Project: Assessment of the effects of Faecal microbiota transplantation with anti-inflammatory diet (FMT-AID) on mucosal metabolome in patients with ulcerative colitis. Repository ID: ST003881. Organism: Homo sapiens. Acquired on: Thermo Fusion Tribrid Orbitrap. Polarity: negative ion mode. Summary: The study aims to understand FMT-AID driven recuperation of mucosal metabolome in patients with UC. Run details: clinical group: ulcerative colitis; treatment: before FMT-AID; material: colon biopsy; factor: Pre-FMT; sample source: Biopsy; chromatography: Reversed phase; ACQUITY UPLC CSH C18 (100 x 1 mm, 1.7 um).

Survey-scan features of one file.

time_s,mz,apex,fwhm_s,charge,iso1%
244,262.912,7.0e3,21,-,-
244,336.891,6.6e3,20,-,-
246,159.939,7.9e4,320,-,-
246,261.978,6.7e4,11,-,-
246,142.051,2.9e4,458,-,-
246,497.114,2.3e4,9,-,-
246,373.100,2.1e4,7,-,-
246,351.131,1.6e4,12,-,-
246,215.093,1.5e4,14,-,-
246,465.174,1.5e4,12,-,-
246,329.966,1.4e4,9,-,-
246,216.981,1.4e4,11,-,-
246,130.059,1.3e4,460,-,-
246,160.939,1.1e4,305,-,-
246,207.078,9.5e3,7,-,-
246,418.980,8.1e3,14,-,-
246,190.051,7.9e3,11,-,-
246,200.056,7.7e3,53,-,-
246,325.901,7.0e3,14,-,-
246,240.052,6.5e3,14,-,-
246,114.056,6.4e3,55,-,-
248,266.090,3.8e4,9,-,-
248,179.038,1.7e4,13,-,-
248,114.020,1.3e4,346,-,-
248,188.093,1.2e4,23,-,-
248,399.200,1.2e4,11,-,-
248,627.122,9.7e3,73,-,-
248,475.132,9.2e3,9,-,-
248,167.035,7.9e3,11,-,-
248,121.944,7.5e3,14,-,-
248,150.983,7.4e3,16,-,-
248,201.906,7.1e3,36,-,-
248,187.942,6.0e3,20,-,-
250,303.084,6.8e4,11,-,-
250,486.221,6.1e4,14,1,21
250,340.152,3.9e4,16,1,14
250,378.919,3.5e4,20,-,-
250,112.999,2.2e4,9,-,-
250,180.053,2.0e4,11,-,-
250,315.084,1.8e4,9,-,-
